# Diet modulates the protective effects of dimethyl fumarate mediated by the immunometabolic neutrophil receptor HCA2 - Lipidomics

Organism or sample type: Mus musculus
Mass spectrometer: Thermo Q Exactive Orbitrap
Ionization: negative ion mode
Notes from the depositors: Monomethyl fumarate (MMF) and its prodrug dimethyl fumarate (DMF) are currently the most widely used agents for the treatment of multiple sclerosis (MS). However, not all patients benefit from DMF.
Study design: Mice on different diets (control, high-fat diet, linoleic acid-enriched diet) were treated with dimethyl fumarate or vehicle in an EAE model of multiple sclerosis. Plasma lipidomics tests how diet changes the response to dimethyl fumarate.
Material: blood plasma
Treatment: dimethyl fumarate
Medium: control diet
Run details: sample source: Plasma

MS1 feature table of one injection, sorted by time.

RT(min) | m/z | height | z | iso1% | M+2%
20.93 | 684.9171 | 7.3e4 | - | - | -
20.93 | 796.8477 | 7.1e4 | - | - | -
20.93 | 698.8740 | 6.8e4 | - | - | -
20.93 | 820.8926 | 6.7e4 | - | - | -
20.93 | 946.8370 | 6.7e4 | 1 | 80 | 46
20.93 | 1456.0256 | 6.6e4 | 1 | 90 | 47
20.93 | 716.8427 | 6.5e4 | - | - | -
20.93 | 769.0888 | 6.4e4 | - | - | -
20.93 | 766.8617 | 6.3e4 | - | - | -
20.93 | 632.9248 | 5.9e4 | - | - | -
20.93 | 864.8354 | 5.4e4 | - | - | -
20.93 | 986.7947 | 5.3e4 | - | - | -
20.93 | 834.8510 | 5.0e4 | - | - | -
20.93 | 973.8565 | 4.6e4 | - | - | -
20.93 | 784.8303 | 4.6e4 | - | - | -
20.93 | 920.8151 | 4.6e4 | 1 | 48 | -
20.93 | 905.0644 | 4.6e4 | - | - | -
20.93 | 568.8409 | 4.5e4 | - | - | -
20.93 | 712.8896 | 4.5e4 | - | - | -
20.93 | 1177.9091 | 4.4e4 | 1 | 80 | -
20.93 | 888.8808 | 4.2e4 | - | - | -
20.93 | 848.8648 | 4.0e4 | - | - | -
20.93 | 780.8771 | 4.0e4 | - | - | -
20.93 | 1132.7998 | 3.8e4 | - | - | -
20.98 | 1109.9215 | 1.9e5 | 1 | 76 | -
20.98 | 325.1847 | 1.8e5 | - | - | -
20.98 | 1083.9053 | 7.9e4 | 1 | 69 | 24
20.98 | 621.6196 | 5.6e4 | 1 | 41 | -
20.98 | 575.5773 | 5.1e4 | - | - | -
21.03 | 918.8500 | 1.1e5 | 1 | 58 | 25
21.03 | 944.8651 | 9.6e4 | 1 | 60 | -
21.03 | 994.8811 | 5.8e4 | 1 | 75 | -
21.03 | 649.6509 | 4.8e4 | - | - | -
21.03 | 635.6353 | 4.6e4 | 1 | 40 | -
21.03 | 1132.8666 | 4.2e4 | 1 | 73 | 35
21.03 | 1149.9513 | 4.1e4 | - | - | -
21.03 | 1273.0520 | 4.1e4 | 1 | 82 | -
21.11 | 1123.9360 | 6.4e5 | 1 | 71 | 27
21.11 | 1191.9236 | 1.5e5 | 1 | 74 | 30
21.11 | 1259.9097 | 7.3e4 | 1 | 78 | -
21.16 | 932.8657 | 2.4e5 | 1 | 70 | 23
21.16 | 958.8807 | 2.2e5 | 1 | 70 | -
21.16 | 1097.9199 | 1.6e5 | 1 | 74 | 25
21.16 | 1418.1009 | 9.7e4 | 1 | 103 | 50
21.16 | 1165.9070 | 4.9e4 | 1 | 56 | 24
21.25 | 717.5829 | 6.4e4 | - | - | -
21.25 | 1365.9741 | 4.0e4 | 1 | 32 | -
21.25 | 1465.9682 | 3.9e4 | 1 | 38 | -
21.25 | 1565.9599 | 3.9e4 | - | - | -
21.34 | 946.8813 | 6.5e4 | 1 | 64 | 27
21.38 | 656.8860 | 1.3e5 | - | - | -
21.38 | 311.1691 | 1.2e5 | - | - | -
21.38 | 724.8736 | 8.6e4 | - | - | -
21.38 | 497.1386 | 6.5e4 | 1 | 21 | -
21.38 | 378.1533 | 6.4e4 | - | - | -
21.38 | 578.8693 | 6.4e4 | - | - | -
21.38 | 1111.9369 | 6.4e4 | 1 | 67 | 28
21.38 | 429.1506 | 6.1e4 | 1 | 24 | -
21.38 | 510.8814 | 6.0e4 | - | - | -
21.38 | 670.9018 | 5.9e4 | - | - | -
21.38 | 792.8611 | 5.5e4 | - | - | -
21.38 | 565.1259 | 4.9e4 | - | - | -
21.38 | 738.8893 | 4.9e4 | - | - | -
21.38 | 646.8572 | 4.5e4 | - | - | -
21.38 | 326.1879 | 4.2e4 | 1 | 8 | -
21.38 | 297.1531 | 3.9e4 | - | - | -
21.38 | 603.6091 | 3.8e4 | 1 | 45 | -
21.38 | 663.6667 | 3.7e4 | 1 | 52 | 14
21.38 | 806.8769 | 3.6e4 | - | - | -
21.43 | 1486.1635 | 3.1e5 | 1 | 110 | 59
21.43 | 960.8968 | 1.1e5 | 1 | 70 | 28
21.43 | 1554.1510 | 4.8e4 | 1 | 111 | 63
21.66 | 1126.9564 | 6.6e4 | 1 | 41 | 8
21.66 | 677.6823 | 4.6e4 | 1 | 52 | -
21.66 | 1053.8868 | 3.7e4 | 1 | 77 | 29
21.71 | 1554.2279 | 2.0e5 | 1 | 112 | 58
21.71 | 497.1389 | 7.6e4 | 1 | 27 | -
21.71 | 378.1537 | 7.5e4 | - | - | -
21.71 | 429.1509 | 7.3e4 | 1 | 28 | -
21.71 | 1622.2156 | 3.5e4 | 1 | 121 | 73
21.75 | 656.8866 | 7.0e5 | 1 | 11 | 4
21.75 | 724.8742 | 5.4e5 | 1 | 12 | 4
21.75 | 602.9144 | 4.4e5 | 1 | 10 | 3
21.75 | 792.8616 | 3.5e5 | 1 | 13 | 5
21.75 | 670.9023 | 3.2e5 | 1 | 13 | -
21.75 | 534.9264 | 3.1e5 | 1 | 12 | -
21.75 | 578.8698 | 2.8e5 | 1 | 10 | 30
21.75 | 738.8899 | 2.7e5 | - | - | -
21.75 | 646.8577 | 2.6e5 | - | - | -
21.75 | 714.8453 | 2.1e5 | 1 | 13 | 35
21.75 | 806.8775 | 2.1e5 | - | - | -
21.75 | 510.8818 | 2.0e5 | - | - | -
21.75 | 860.8492 | 2.0e5 | 1 | 15 | -
21.75 | 782.8326 | 1.4e5 | - | - | -
21.75 | 928.8372 | 1.3e5 | - | - | -
21.75 | 874.8656 | 1.2e5 | - | - | -
21.75 | 592.8856 | 1.1e5 | - | - | -
21.75 | 384.9356 | 1.1e5 | - | - | -
21.75 | 605.8892 | 1.1e5 | - | - | -
21.75 | 728.8606 | 1.1e5 | - | - | -
